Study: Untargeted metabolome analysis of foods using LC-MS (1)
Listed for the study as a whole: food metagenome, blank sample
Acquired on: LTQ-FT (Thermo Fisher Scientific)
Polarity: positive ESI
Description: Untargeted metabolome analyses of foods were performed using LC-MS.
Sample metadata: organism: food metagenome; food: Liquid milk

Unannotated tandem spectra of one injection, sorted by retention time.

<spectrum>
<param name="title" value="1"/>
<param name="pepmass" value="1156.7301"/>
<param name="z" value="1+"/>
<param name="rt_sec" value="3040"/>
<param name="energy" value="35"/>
<mz>635.1381 717.7878 783.7136 820.5083 834.7046 875.7380 898.8770 922.7345 984.5837 1089.5513 1093.6232 1133.4999 1148.8024</mz>
<RelativeIntensity>8 8 26 20 63 9 21 16 9 7 100 44 13</RelativeIntensity>
</spectrum>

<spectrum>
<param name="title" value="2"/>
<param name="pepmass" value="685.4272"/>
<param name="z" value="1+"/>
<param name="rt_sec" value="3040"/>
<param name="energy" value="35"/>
<mz>211.0530 230.9573 245.1531 324.2704 342.1301 427.1674 441.3201 455.3124 540.4584 568.4388 588.3880 667.4684</mz>
<RelativeIntensity>6 3 5 13 4 3 64 27 17 100 4 10</RelativeIntensity>
</spectrum>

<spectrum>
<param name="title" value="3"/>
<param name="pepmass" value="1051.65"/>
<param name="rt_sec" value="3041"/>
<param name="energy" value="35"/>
<mz>521.1085 817.6526 933.5345 961.7061 1009.5786 1036.9673</mz>
<RelativeIntensity>22 26 64 70 78 100</RelativeIntensity>
</spectrum>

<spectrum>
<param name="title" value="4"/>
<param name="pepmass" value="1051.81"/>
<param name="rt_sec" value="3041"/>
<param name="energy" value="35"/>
<mz>518.2015 668.5056 751.5836 860.7559 983.1433 990.4625 991.6560 1004.7163 1007.7679 1035.1230 1036.9973</mz>
<RelativeIntensity>93 38 42 65 42 24 100 35 44 21 39</RelativeIntensity>
</spectrum>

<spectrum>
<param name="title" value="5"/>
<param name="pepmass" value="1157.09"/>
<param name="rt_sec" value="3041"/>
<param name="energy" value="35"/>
<mz>412.2786 600.5787 731.2583 782.2491 794.1323 888.6431 891.2543 918.0635 1030.9816 1074.2620 1090.7839 1096.1233 1103.3458 1107.0613 1110.7529 1122.7576 1127.1970 1138.7100</mz>
<RelativeIntensity>12 22 25 36 21 17 11 16 15 25 11 11 36 80 83 12 23 100</RelativeIntensity>
</spectrum>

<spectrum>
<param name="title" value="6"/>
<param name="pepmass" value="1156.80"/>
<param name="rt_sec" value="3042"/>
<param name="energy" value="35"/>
<mz>414.8544 616.2484 724.3032 927.8069 940.6646 959.4724 961.1882 1138.7300 1139.7106</mz>
<RelativeIntensity>29 57 53 31 99 28 100 51 48</RelativeIntensity>
</spectrum>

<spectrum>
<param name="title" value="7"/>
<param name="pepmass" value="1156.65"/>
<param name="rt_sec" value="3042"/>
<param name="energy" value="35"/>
<mz>561.0311 794.5675 1042.1777 1135.8745</mz>
<RelativeIntensity>24 100 38 51</RelativeIntensity>
</spectrum>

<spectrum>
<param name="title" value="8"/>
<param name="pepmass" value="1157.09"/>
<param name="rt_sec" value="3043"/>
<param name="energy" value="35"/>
<mz>503.7073 504.4286 524.0531 547.9777 568.1828 793.9299 865.4922 888.6298 892.5881 893.6675 1034.5662 1036.9640 1054.8691 1087.0613 1106.2421 1110.9794 1123.1086 1139.7765</mz>
<RelativeIntensity>22 25 26 100 21 29 20 34 30 28 29 91 57 48 57 67 27 78</RelativeIntensity>
</spectrum>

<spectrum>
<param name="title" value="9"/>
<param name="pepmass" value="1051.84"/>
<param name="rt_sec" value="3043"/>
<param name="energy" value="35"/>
<mz>441.1137 550.4830 710.5681 729.9141 730.9623 742.6510 750.7345 773.5740 859.1874 899.9696 954.8131 1000.3756 1006.6426 1024.7714 1033.8767 1037.1791</mz>
<RelativeIntensity>8 20 16 11 32 27 10 5 23 18 48 19 12 100 16 26</RelativeIntensity>
</spectrum>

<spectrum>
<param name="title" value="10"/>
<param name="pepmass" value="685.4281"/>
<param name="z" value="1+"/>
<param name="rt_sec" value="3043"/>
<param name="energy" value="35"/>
<mz>210.9945 231.1830 245.0718 324.1798 342.2289 427.2205 441.3735 455.3383 540.3318 568.4240 588.4149 667.4505</mz>
<RelativeIntensity>7 2 2 11 6 5 55 31 14 100 2 17</RelativeIntensity>
</spectrum>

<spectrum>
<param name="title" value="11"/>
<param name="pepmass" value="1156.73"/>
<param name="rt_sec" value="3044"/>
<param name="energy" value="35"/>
<mz>460.2119 471.4636 476.4655 567.3765 611.5519 688.3749 730.4008 784.6525 812.4807 898.8529 945.2949 1004.5293 1110.2146 1138.6119</mz>
<RelativeIntensity>42 17 12 59 18 65 65 15 78 100 38 24 39 31</RelativeIntensity>
</spectrum>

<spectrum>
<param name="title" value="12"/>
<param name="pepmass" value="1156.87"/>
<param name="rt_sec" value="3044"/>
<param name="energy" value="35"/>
<mz>362.2647 697.7902 726.0983 731.2288 743.3882 787.2935 864.5574 890.3932 896.7275 898.5466 1026.1799 1028.1532 1034.8328 1097.2424 1101.5876 1122.4215 1128.0961 1143.8965</mz>
<RelativeIntensity>61 12 25 48 20 13 12 9 23 12 34 13 21 16 62 100 40 18</RelativeIntensity>
</spectrum>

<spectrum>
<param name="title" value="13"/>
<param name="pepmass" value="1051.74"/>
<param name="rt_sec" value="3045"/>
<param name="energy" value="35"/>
<mz>335.9207 465.2793 494.5523 638.1538 705.9570 798.9584 842.7003 939.7821</mz>
<RelativeIntensity>41 97 25 100 63 40 62 35</RelativeIntensity>
</spectrum>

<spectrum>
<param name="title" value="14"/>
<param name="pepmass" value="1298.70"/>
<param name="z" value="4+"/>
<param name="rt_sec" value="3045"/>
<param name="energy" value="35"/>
<mz>1271.7524 1367.8682 1840.3754 1915.6653 1925.4886 1926.4926 1940.0334 1953.5979 1958.4827 1969.7601 1971.8562 1979.7742 1982.0131 1985.3312 1991.0013 1994.8619 1995.5343 1997.0851</mz>
<RelativeIntensity>7 9 11 14 17 17 15 24 15 15 26 14 48 17 50 63 37 100</RelativeIntensity>
</spectrum>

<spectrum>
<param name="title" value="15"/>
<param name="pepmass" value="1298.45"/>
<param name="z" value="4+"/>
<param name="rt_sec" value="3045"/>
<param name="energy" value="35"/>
<mz>1222.7623 1429.6344 1840.9503 1889.4290 1901.3068 1916.5265 1923.5897 1934.9332 1952.6438 1953.8099 1968.5691 1978.9200 1980.1222 1983.0969 1991.8016 1995.1384 1998.3231 1999.6228</mz>
<RelativeIntensity>15 12 100 17 22 20 10 69 21 11 21 13 12 10 15 89 10 85</RelativeIntensity>
</spectrum>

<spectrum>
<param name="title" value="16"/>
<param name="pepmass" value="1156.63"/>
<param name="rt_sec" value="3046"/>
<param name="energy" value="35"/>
<mz>584.3774 682.5463 824.5048 862.9380 870.8469 880.7546 904.2516 949.4510 1028.8087 1047.1033 1059.7975 1085.6069 1124.5450 1128.2417 1135.3894 1138.4944 1139.7319 1146.4678</mz>
<RelativeIntensity>14 19 16 13 45 19 15 29 41 12 37 11 50 100 45 17 56 32</RelativeIntensity>
</spectrum>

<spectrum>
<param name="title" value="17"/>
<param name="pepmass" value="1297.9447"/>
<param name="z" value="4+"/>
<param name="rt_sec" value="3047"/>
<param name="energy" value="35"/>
<mz>1032.6709 1033.6639 1222.6078 1385.7723 1871.6326 1883.4379 1892.2181 1894.7283 1899.9915 1921.7963 1936.2831 1942.0829 1942.7581 1958.6185 1980.3148 1981.1918 1983.2020 1997.4315</mz>
<RelativeIntensity>22 15 14 13 41 21 14 12 46 14 30 56 100 28 33 37 19 46</RelativeIntensity>
</spectrum>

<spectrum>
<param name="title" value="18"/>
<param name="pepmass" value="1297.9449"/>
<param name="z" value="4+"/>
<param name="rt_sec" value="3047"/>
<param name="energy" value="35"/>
<mz>1032.6191 1283.5647 1797.0787 1878.9202 1891.4113 1912.7522 1923.9764 1928.3953 1942.0040 1956.4486 1964.5339 1967.2762 1968.9066 1986.2859 1987.8367 1989.8556 1992.2766 1998.9496</mz>
<RelativeIntensity>14 12 76 11 12 10 25 53 21 100 17 19 10 16 22 17 25 14</RelativeIntensity>
</spectrum>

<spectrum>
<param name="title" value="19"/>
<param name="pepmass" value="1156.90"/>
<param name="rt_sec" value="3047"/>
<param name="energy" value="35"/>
<mz>616.5544 729.5237 743.2288 847.0802 876.4235 877.1045 898.6860 964.5165 982.6350 996.4062 1030.3647 1057.2108 1080.6621 1105.4646 1114.6748 1123.6801 1139.1589 1140.1276</mz>
<RelativeIntensity>50 19 25 28 24 32 17 44 21 77 44 35 19 74 65 100 53 20</RelativeIntensity>
</spectrum>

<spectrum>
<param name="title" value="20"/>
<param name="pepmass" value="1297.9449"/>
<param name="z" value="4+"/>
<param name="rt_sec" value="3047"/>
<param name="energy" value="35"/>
<mz>1032.6740 1033.7815 1222.8724 1253.2756 1386.9109 1429.6932 1430.3192 1897.7626 1917.9315 1931.9191 1967.6844 1972.5699 1973.5834 1979.8395 1984.2196 1986.1584 1995.6866 1998.5316</mz>
<RelativeIntensity>32 20 31 19 24 20 21 97 21 70 20 100 33 51 28 44 20 20</RelativeIntensity>
</spectrum>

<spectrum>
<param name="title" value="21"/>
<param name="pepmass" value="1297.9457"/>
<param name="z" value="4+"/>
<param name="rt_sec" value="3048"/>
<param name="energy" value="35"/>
<mz>815.7627 1032.6422 1222.7942 1385.6863 1386.7421 1429.4614 1636.9507 1904.9764 1908.1707 1911.1165 1955.3586 1960.6057 1980.5457 1983.3724 1984.7731 1990.6083 1994.2679 1999.6444</mz>
<RelativeIntensity>14 16 11 14 12 16 11 11 11 56 17 45 100 59 30 24 41 19</RelativeIntensity>
</spectrum>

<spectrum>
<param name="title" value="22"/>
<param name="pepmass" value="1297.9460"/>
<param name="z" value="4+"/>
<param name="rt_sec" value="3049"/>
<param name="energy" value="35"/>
<mz>1032.6025 1209.7075 1222.7599 1253.1678 1271.9630 1385.7325 1769.3285 1825.6208 1935.1957 1940.7528 1964.1151 1968.2527 1970.5465 1974.9529 1982.2345 1991.9020 1994.8342 1998.3265</mz>
<RelativeIntensity>64 36 46 58 55 50 39 43 100 57 49 77 83 49 72 35 57 76</RelativeIntensity>
</spectrum>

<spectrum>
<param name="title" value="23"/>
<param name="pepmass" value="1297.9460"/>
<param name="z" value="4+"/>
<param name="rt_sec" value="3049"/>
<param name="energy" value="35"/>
<mz>998.3033 1128.1514 1271.7882 1385.6788 1429.4899 1430.3248 1472.7484 1846.5511 1885.4801 1898.6106 1941.9397 1977.4977 1981.1755 1982.8068 1989.1346 1992.0023 1992.6956 1997.8293</mz>
<RelativeIntensity>17 14 20 21 14 16 15 23 26 16 14 100 27 88 19 29 24 43</RelativeIntensity>
</spectrum>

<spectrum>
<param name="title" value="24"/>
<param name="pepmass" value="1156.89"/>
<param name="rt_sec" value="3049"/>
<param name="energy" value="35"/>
<mz>640.5377 691.9144 731.2195 733.5053 767.3448 782.0404 813.3304 865.7412 882.5308 898.7637 1022.6819 1050.9865 1074.4258 1095.7054 1112.9790 1116.7307 1128.3870 1148.3711</mz>
<RelativeIntensity>17 19 54 30 15 20 100 12 12 17 40 85 31 23 13 49 25 32</RelativeIntensity>
</spectrum>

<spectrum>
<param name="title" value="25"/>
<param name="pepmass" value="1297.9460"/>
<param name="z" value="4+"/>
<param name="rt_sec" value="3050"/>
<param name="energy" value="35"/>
<mz>1032.6919 1222.6445 1271.9810 1393.8446 1429.8646 1704.7391 1872.3402 1881.1024 1915.0446 1949.1786 1976.8118 1979.1863 1983.6447 1984.5363 1988.1989 1990.4694 1997.5178 1998.9723</mz>
<RelativeIntensity>16 23 67 17 34 15 24 40 29 50 26 100 46 20 15 15 16 34</RelativeIntensity>
</spectrum>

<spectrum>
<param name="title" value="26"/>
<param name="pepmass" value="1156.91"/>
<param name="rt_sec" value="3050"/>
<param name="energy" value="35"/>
<mz>451.4794 561.3168 714.4705 813.9997 840.6493 841.4686 898.3208 899.6642 933.7864 989.2793 1034.5974 1041.8184 1059.9307 1067.2886 1098.1628 1120.8240 1134.5857 1137.8323</mz>
<RelativeIntensity>21 16 57 100 29 39 32 29 22 38 26 53 13 13 16 10 13 27</RelativeIntensity>
</spectrum>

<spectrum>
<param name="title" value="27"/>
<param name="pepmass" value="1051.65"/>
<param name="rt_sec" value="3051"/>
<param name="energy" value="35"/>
<mz>303.1918 633.6528 673.6704 697.6808 836.6073 927.1354 938.6346 942.2419 974.4604 999.5795 1016.4358 1018.7832 1035.2299</mz>
<RelativeIntensity>5 12 44 13 18 43 32 27 24 92 57 100 24</RelativeIntensity>
</spectrum>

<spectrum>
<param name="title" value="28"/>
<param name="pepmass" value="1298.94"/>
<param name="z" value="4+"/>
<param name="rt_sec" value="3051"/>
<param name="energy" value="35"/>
<mz>998.0203 1032.7778 1033.7155 1222.7046 1271.8955 1385.7094 1429.2759 1430.1871 1826.9807 1857.3905 1923.8206 1930.0748 1938.8619 1969.5247 1972.2560 1984.4550 1992.2351 1994.7083</mz>
<RelativeIntensity>25 23 31 28 26 24 24 27 42 25 25 29 30 41 29 31 38 100</RelativeIntensity>
</spectrum>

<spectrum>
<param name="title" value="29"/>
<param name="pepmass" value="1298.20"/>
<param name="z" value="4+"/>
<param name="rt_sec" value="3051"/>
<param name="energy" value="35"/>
<mz>1456.4468 1827.3240 1896.8463 1915.1344 1919.9161 1931.1458 1932.1506 1942.3868 1951.3649 1956.0935 1964.7115 1965.4958 1984.4799 1994.0583 1995.2716 1997.6503 1998.4607 1999.1783</mz>
<RelativeIntensity>4 13 5 6 100 4 8 5 48 16 18 7 6 20 5 7 5 8</RelativeIntensity>
</spectrum>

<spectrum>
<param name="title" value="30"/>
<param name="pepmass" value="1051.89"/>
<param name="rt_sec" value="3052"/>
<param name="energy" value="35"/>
<mz>433.1223 562.3750 633.8711 714.2087 939.6632 961.7805 1014.5786 1035.3652</mz>
<RelativeIntensity>38 100 43 10 7 34 35 22</RelativeIntensity>
</spectrum>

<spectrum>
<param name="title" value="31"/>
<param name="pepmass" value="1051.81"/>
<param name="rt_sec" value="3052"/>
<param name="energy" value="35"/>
<mz>548.3464 713.2435 815.7234 905.2388 978.7098</mz>
<RelativeIntensity>46 20 16 11 100</RelativeIntensity>
</spectrum>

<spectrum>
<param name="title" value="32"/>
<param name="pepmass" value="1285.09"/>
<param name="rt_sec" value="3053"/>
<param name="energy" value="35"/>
<mz>774.0553 824.2448 864.5709 875.4926 1097.4604 1145.9037 1169.4858 1188.8882 1190.2644 1194.4442 1202.1024 1229.8413 1233.3210 1235.3208 1257.8123 1258.4291 1261.2072 1265.9520</mz>
<RelativeIntensity>45 4 14 25 14 60 10 100 20 14 10 10 61 56 66 12 61 4</RelativeIntensity>
</spectrum>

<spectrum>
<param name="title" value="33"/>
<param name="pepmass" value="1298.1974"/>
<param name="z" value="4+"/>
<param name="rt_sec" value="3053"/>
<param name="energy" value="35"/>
<mz>1635.8364 1795.7582 1881.8650 1900.3346 1902.2914 1925.9147 1942.3326 1947.1935 1958.8627 1969.8617 1974.4016 1979.6798 1980.9753 1986.8373 1988.5878 1990.7391 1994.4919 1998.9225</mz>
<RelativeIntensity>12 42 15 12 23 15 16 33 64 16 15 100 12 49 12 13 17 57</RelativeIntensity>
</spectrum>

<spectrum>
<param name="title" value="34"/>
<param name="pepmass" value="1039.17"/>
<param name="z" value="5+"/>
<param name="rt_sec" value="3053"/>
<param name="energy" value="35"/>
<mz>1863.6608 1897.9659 1920.2551 1937.2531 1943.6165 1946.0326 1949.6625 1952.8113 1956.0919 1959.0320 1963.8215 1968.7782 1975.4489 1979.3303 1983.2621 1986.0114 1988.2152 1989.3978</mz>
<RelativeIntensity>8 13 25 10 9 26 13 14 36 35 16 12 19 13 13 100 11 8</RelativeIntensity>
</spectrum>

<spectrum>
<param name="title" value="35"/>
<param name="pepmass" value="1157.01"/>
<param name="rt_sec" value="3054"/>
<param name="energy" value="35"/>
<mz>512.2280 567.3849 676.4100 730.7747 898.5022 921.8999 958.8275 1032.4373 1035.4426 1046.5078 1073.7402 1074.3777 1095.2085 1096.4208 1107.8101 1122.9753 1128.8851 1139.3484</mz>
<RelativeIntensity>14 14 44 23 15 24 30 14 59 84 100 74 23 43 28 56 58 83</RelativeIntensity>
</spectrum>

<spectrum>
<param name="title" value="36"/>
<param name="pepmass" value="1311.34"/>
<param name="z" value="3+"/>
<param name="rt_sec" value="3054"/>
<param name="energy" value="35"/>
<mz>1859.9574 1908.3558 1910.4132 1930.6097 1936.4899 1939.0428 1948.2843 1955.0043 1966.5519 1969.9142 1972.4865 1975.6047 1977.3629 1979.4857 1987.8167 1994.5051 1996.4154 1999.4958</mz>
<RelativeIntensity>15 66 19 36 18 100 23 16 49 32 25 24 21 23 11 61 77 13</RelativeIntensity>
</spectrum>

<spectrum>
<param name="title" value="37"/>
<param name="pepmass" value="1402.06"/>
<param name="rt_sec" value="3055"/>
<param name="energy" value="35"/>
<mz>379.3958 722.4463 768.1442 1009.7500 1141.0154</mz>
<RelativeIntensity>73 82 34 100 71</RelativeIntensity>
</spectrum>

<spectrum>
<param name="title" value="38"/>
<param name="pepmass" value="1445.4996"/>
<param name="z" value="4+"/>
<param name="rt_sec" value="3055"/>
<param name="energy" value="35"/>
<mz>1545.5355 1715.9540 1854.7001 1864.7449 1919.9684 1922.8678 1924.4247 1931.2802 1938.3348 1950.1530 1960.9866 1977.3285 1983.5685 1986.2816 1988.1755 1995.0231 1998.2054 1999.8314</mz>
<RelativeIntensity>12 18 18 14 12 35 12 18 15 36 41 15 27 100 36 21 20 29</RelativeIntensity>
</spectrum>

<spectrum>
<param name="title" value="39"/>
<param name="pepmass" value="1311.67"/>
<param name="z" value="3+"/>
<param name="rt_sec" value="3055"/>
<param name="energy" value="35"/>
<mz>1786.9242 1849.5419 1881.8562 1919.4138 1929.2991 1933.5717 1934.3834 1960.9001 1971.2731 1971.9540 1973.5526 1975.7211 1979.9435 1981.8217 1985.6121 1989.1539 1992.7670 1997.0883</mz>
<RelativeIntensity>13 21 20 11 11 52 16 26 100 18 14 14 15 29 71 34 11 13</RelativeIntensity>
</spectrum>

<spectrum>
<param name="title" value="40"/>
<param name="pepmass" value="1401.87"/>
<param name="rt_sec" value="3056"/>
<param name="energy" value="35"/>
<mz>535.6844 1131.8236 1145.6047 1304.9104 1335.2388</mz>
<RelativeIntensity>55 21 83 100 34</RelativeIntensity>
</spectrum>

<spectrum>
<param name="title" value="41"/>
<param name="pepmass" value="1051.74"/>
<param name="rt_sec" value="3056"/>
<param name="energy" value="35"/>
<mz>599.4059 780.4219</mz>
<RelativeIntensity>98 100</RelativeIntensity>
</spectrum>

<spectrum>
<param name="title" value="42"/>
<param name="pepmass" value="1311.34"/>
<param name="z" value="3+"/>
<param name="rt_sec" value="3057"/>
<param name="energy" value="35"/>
<mz>1825.4532 1885.6746 1942.7384 1947.8466 1957.2855 1962.3142 1973.0135 1973.6173 1975.0614 1977.9601 1981.2986 1984.2385 1986.4181 1987.7050 1990.2278 1993.7748 1996.8215 1998.1956</mz>
<RelativeIntensity>4 4 100 7 78 43 4 31 4 7 25 11 6 4 17 10 10 9</RelativeIntensity>
</spectrum>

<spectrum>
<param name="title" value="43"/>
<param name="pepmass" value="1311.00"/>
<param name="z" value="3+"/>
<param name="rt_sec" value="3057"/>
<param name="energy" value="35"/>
<mz>1902.5052 1939.2800 1943.4000 1947.2820 1957.5367 1960.2308 1963.9857 1969.3259 1971.8063 1973.7504 1977.2094 1981.9417 1986.8339 1988.4886 1990.1718 1992.8346 1996.2635 1999.0470</mz>
<RelativeIntensity>10 3 5 4 9 100 17 3 7 5 3 4 6 13 5 12 19 5</RelativeIntensity>
</spectrum>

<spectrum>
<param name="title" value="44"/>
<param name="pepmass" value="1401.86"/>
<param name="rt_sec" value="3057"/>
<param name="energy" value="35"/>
<mz>719.5530 768.5538 1154.6033 1340.7550 1384.1704</mz>
<RelativeIntensity>73 60 69 24 100</RelativeIntensity>
</spectrum>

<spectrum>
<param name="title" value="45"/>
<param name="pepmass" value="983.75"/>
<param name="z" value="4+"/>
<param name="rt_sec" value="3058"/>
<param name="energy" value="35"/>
<mz>749.0847 758.3425 917.6744 954.0181 1020.7830 1058.5215 1096.3677 1201.8220 1271.8083 1347.3971 1375.8186 1480.9915 1834.5115 1931.2672 1978.8508 1981.5582 1990.5406 1991.9220</mz>
<RelativeIntensity>26 39 34 37 100 61 24 50 28 51 31 25 24 64 28 35 42 24</RelativeIntensity>
</spectrum>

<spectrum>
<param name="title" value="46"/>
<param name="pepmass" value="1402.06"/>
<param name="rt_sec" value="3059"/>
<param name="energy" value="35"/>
<mz>1150.5123</mz>
<RelativeIntensity>100</RelativeIntensity>
</spectrum>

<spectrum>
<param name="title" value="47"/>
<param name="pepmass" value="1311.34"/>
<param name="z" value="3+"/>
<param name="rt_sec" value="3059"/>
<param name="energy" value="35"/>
<mz>1798.1487 1892.0847 1896.1249 1911.7482 1925.7727 1936.8440 1950.7948 1953.1085 1960.0612 1961.9958 1963.3948 1967.5916 1974.2740 1982.8474 1986.1794 1988.6259 1993.4479 1996.4115</mz>
<RelativeIntensity>14 43 17 77 10 10 12 41 10 15 34 21 10 11 12 100 15 12</RelativeIntensity>
</spectrum>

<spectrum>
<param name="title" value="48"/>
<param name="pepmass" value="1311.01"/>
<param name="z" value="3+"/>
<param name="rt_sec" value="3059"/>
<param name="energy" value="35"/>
<mz>1857.4777 1870.5419 1886.1986 1908.4347 1947.1298 1952.0851 1953.9064 1971.7606 1974.4713 1975.6091 1977.8064 1982.8695 1987.6915 1989.9329 1991.8173 1994.7742 1998.3536 1999.3763</mz>
<RelativeIntensity>6 12 4 10 25 35 100 30 4 10 5 18 14 8 4 16 15 15</RelativeIntensity>
</spectrum>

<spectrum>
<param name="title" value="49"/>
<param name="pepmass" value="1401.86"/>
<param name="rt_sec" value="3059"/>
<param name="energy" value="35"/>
<mz>1916.1136 1930.0438 1932.6110 1941.8517 1942.7942 1944.9974 1948.8835 1956.0432 1959.4000 1961.5929 1963.8059 1969.3793 1970.9720 1975.0311 1986.8717 1990.2169 1997.3885 1999.1877</mz>
<RelativeIntensity>4 7 4 3 4 8 6 6 39 16 3 3 2 28 100 23 19 4</RelativeIntensity>
</spectrum>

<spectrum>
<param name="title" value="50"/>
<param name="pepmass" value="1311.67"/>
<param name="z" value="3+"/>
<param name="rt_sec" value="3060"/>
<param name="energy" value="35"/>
<mz>1908.9186 1911.6620 1918.8256 1933.6879 1941.0652 1945.7898 1960.5955 1968.2854 1972.2523 1974.0614 1975.5341 1976.8621 1982.6517 1983.2977 1985.2297 1987.5641 1995.6664 1996.7814</mz>
<RelativeIntensity>18 10 8 85 17 12 14 43 100 13 11 15 42 10 8 28 44 20</RelativeIntensity>
</spectrum>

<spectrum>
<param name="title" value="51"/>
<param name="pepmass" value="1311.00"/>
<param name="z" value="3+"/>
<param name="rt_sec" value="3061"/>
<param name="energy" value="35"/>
<mz>1868.1608 1924.0256 1926.0852 1937.4462 1949.5741 1965.8219 1967.2791 1974.3704 1977.5696 1978.4535 1979.1115 1985.3412 1986.1658 1991.4574 1992.7760 1994.7053 1995.6820 1999.7255</mz>
<RelativeIntensity>9 4 20 3 11 2 4 4 7 100 2 22 6 2 3 3 3 3</RelativeIntensity>
</spectrum>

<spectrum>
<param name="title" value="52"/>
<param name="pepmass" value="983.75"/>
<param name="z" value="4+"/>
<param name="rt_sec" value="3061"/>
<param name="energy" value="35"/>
<mz>758.3288 917.7681 953.9705 1020.8030 1058.4504 1201.7710 1347.3392 1375.8204 1924.4960 1925.9254 1967.7922 1979.2050 1980.6705 1981.3313 1982.0828 1993.4753 1994.7887 1999.2625</mz>
<RelativeIntensity>15 19 14 17 31 22 16 18 21 14 58 17 81 59 16 100 23 16</RelativeIntensity>
</spectrum>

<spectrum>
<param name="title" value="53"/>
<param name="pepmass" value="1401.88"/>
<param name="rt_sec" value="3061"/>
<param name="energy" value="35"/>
<mz>981.4113 1008.3125 1072.3643 1256.9528 1291.7747</mz>
<RelativeIntensity>100 66 78 57 29</RelativeIntensity>
</spectrum>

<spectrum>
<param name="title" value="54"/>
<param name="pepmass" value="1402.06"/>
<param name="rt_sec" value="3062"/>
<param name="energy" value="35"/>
<mz>548.6543 663.4751 782.1470 1281.3206 1288.4548 1358.9224 1365.3954</mz>
<RelativeIntensity>19 51 44 100 59 55 61</RelativeIntensity>
</spectrum>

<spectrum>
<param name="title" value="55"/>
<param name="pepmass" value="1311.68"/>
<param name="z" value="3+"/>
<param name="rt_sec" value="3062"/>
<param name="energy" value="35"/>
<mz>1868.4547 1869.5111 1900.4514 1901.4235 1906.4293 1909.1791 1944.5787 1946.0482 1962.9623 1965.5060 1967.5081 1973.0800 1981.0066 1983.1121 1985.4148 1986.9318 1991.2169 1998.4227</mz>
<RelativeIntensity>29 8 7 26 33 8 14 9 16 25 7 11 60 18 12 10 100 10</RelativeIntensity>
</spectrum>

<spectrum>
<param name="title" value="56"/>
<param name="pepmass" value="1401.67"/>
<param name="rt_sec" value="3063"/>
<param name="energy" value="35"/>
<mz>1791.2233 1816.6854 1842.8109 1927.2361 1933.1215 1941.2312 1954.6722 1957.9769 1968.1505 1970.1998 1976.3619 1980.3987 1982.5881 1987.5482 1991.2921 1993.2977 1995.2745 1998.1062</mz>
<RelativeIntensity>23 19 34 11 15 11 86 11 31 22 15 100 16 10 72 48 62 11</RelativeIntensity>
</spectrum>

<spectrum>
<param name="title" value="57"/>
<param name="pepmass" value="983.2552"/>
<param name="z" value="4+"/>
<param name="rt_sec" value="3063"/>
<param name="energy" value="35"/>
<mz>855.9600 917.6309 1020.7469 1058.2231 1347.3972 1376.4186 1823.8387 1870.8713 1886.5172 1906.6721 1920.9186 1937.9558 1958.4910 1963.6272 1987.7981 1990.2223 1991.1205 1998.9758</mz>
<RelativeIntensity>26 55 34 28 22 24 36 35 38 83 74 100 43 28 24 47 95 28</RelativeIntensity>
</spectrum>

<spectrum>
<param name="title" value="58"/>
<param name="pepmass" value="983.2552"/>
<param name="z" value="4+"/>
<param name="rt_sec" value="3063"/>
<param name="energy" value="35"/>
<mz>758.3777 855.8544 954.2947 1020.7947 1058.4668 1202.3602 1347.3314 1348.2831 1800.1793 1926.4410 1928.1257 1939.8444 1944.3221 1956.1642 1964.9109 1969.0750 1979.7030 1991.5594</mz>
<RelativeIntensity>18 17 22 50 56 24 35 16 38 27 62 28 17 21 100 18 18 20</RelativeIntensity>
</spectrum>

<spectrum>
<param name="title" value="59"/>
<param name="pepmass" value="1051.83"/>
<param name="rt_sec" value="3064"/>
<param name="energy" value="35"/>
<mz>313.7596 606.3120 661.6002 666.7241 864.5526 869.2888 885.2108 921.4915 947.9773 1016.7395 1017.5691 1035.1562</mz>
<RelativeIntensity>59 47 60 100 68 92 68 26 99 46 85 61</RelativeIntensity>
</spectrum>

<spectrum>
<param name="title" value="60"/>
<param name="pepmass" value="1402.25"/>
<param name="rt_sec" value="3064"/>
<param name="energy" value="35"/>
<mz>712.8716 714.2011 808.4670 1144.1082 1278.2837 1366.5106</mz>
<RelativeIntensity>6 11 3 7 100 11</RelativeIntensity>
</spectrum>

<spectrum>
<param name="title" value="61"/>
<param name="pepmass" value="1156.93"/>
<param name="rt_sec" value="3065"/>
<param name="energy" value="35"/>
<mz>624.0782 801.8600 810.0021 893.9954 930.5026 1000.6763 1038.0547 1044.1239 1112.1715 1128.6776 1138.8823 1139.9011</mz>
<RelativeIntensity>41 20 14 34 17 45 18 77 37 75 100 32</RelativeIntensity>
</spectrum>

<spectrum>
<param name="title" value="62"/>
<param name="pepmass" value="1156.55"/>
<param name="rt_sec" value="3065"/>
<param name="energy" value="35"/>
<mz>864.7590 1031.3525 1117.6606 1137.5209</mz>
<RelativeIntensity>20 100 34 22</RelativeIntensity>
</spectrum>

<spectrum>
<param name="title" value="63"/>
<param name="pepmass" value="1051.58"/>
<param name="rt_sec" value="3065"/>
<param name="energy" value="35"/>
<mz>345.2553 665.5199 710.4974 734.7419 870.4548 887.6820 951.6841 980.5995 985.7876 1029.4904 1038.7747</mz>
<RelativeIntensity>31 16 50 21 59 43 28 66 10 100 62</RelativeIntensity>
</spectrum>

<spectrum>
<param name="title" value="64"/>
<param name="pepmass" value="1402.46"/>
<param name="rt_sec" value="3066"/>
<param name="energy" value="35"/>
<mz>777.8264 1010.7355 1016.9835 1093.2164 1328.6455 1353.6569</mz>
<RelativeIntensity>37 58 69 100 99 87</RelativeIntensity>
</spectrum>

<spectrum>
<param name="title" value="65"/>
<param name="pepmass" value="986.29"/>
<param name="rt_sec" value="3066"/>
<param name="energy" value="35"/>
<mz>639.6651 742.5812 845.1643 864.9952 867.6078 868.6536 886.2385 900.8063 928.6606 937.2454 937.9081 941.5640 943.5883 963.2356 964.7627 965.9313 967.2369 969.2263</mz>
<RelativeIntensity>63 69 50 70 35 62 33 88 86 56 94 35 72 47 39 100 47 54</RelativeIntensity>
</spectrum>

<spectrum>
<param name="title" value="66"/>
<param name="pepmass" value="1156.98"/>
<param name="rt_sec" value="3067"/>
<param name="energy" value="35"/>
<mz>480.3986 528.0335 550.8659 672.3026 788.7916 859.0033 873.1779 898.9360 904.0890 919.8463 935.1844 1017.7749 1046.7026 1095.1250 1105.2949 1109.4087 1116.2761 1140.2886</mz>
<RelativeIntensity>23 20 19 16 30 14 51 24 16 18 20 17 40 26 13 22 22 100</RelativeIntensity>
</spectrum>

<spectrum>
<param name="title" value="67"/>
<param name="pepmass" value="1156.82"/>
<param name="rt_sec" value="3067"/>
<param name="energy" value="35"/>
<mz>625.5107 876.1199 1021.6830 1025.0978 1056.0020 1063.1948 1139.1804</mz>
<RelativeIntensity>60 100 26 46 69 51 18</RelativeIntensity>
</spectrum>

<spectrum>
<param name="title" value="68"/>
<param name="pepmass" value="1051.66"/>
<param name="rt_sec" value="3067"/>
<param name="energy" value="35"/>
<mz>508.0931 734.5360 854.3511 929.7458 968.8755 979.0511 1006.4049 1032.1217 1034.6158</mz>
<RelativeIntensity>5 23 26 100 12 43 33 28 27</RelativeIntensity>
</spectrum>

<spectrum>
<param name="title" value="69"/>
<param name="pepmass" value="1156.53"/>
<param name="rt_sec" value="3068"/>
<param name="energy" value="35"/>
<mz>761.4857 904.5675 936.4751 1121.5056</mz>
<RelativeIntensity>17 29 100 26</RelativeIntensity>
</spectrum>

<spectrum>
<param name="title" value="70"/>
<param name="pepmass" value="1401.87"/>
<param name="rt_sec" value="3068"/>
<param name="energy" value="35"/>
<mz>902.6638 1239.7745 1261.7850 1296.7566</mz>
<RelativeIntensity>100 19 12 36</RelativeIntensity>
</spectrum>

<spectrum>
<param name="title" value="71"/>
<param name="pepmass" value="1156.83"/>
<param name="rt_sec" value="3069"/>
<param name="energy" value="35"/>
<mz>512.6174 615.6079 622.7050 715.5879 722.3353 747.4147 824.7128 826.5459 847.0618 898.8851 903.6195 1015.6359 1020.7559 1063.6160 1081.4519 1105.4257 1141.1573 1149.9203</mz>
<RelativeIntensity>10 11 37 30 19 20 16 21 41 30 23 93 19 100 11 11 24 11</RelativeIntensity>
</spectrum>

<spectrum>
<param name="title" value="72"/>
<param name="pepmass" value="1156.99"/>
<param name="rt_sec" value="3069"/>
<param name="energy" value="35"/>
<mz>711.6110 729.5723 731.4388 867.1589 893.0155 922.4650 941.9766 958.6151 988.9844 993.3273 1009.6205 1056.3855 1061.4629 1072.7444 1111.0598 1122.8994 1123.5488 1133.6487</mz>
<RelativeIntensity>13 14 6 17 35 12 14 13 19 15 17 8 73 11 64 49 9 100</RelativeIntensity>
</spectrum>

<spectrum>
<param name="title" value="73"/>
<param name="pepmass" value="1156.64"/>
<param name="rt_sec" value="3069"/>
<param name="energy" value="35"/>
<mz>346.3852 633.9652 700.5453 704.7565 924.5988 1040.1357 1119.0662 1120.4908 1121.1368 1137.6934</mz>
<RelativeIntensity>38 27 13 52 22 25 35 100 38 24</RelativeIntensity>
</spectrum>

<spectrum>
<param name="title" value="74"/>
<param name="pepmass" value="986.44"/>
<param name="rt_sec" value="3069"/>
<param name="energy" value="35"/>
<mz>683.0763 725.8865 743.3317 754.3712 792.3525 825.2999 866.0798 895.0785 941.2480 942.2716 943.1276 948.2917 958.2063 961.7472 964.1267 966.7402 968.5283 969.5587</mz>
<RelativeIntensity>14 13 19 25 31 16 16 20 24 24 24 22 13 17 26 50 29 100</RelativeIntensity>
</spectrum>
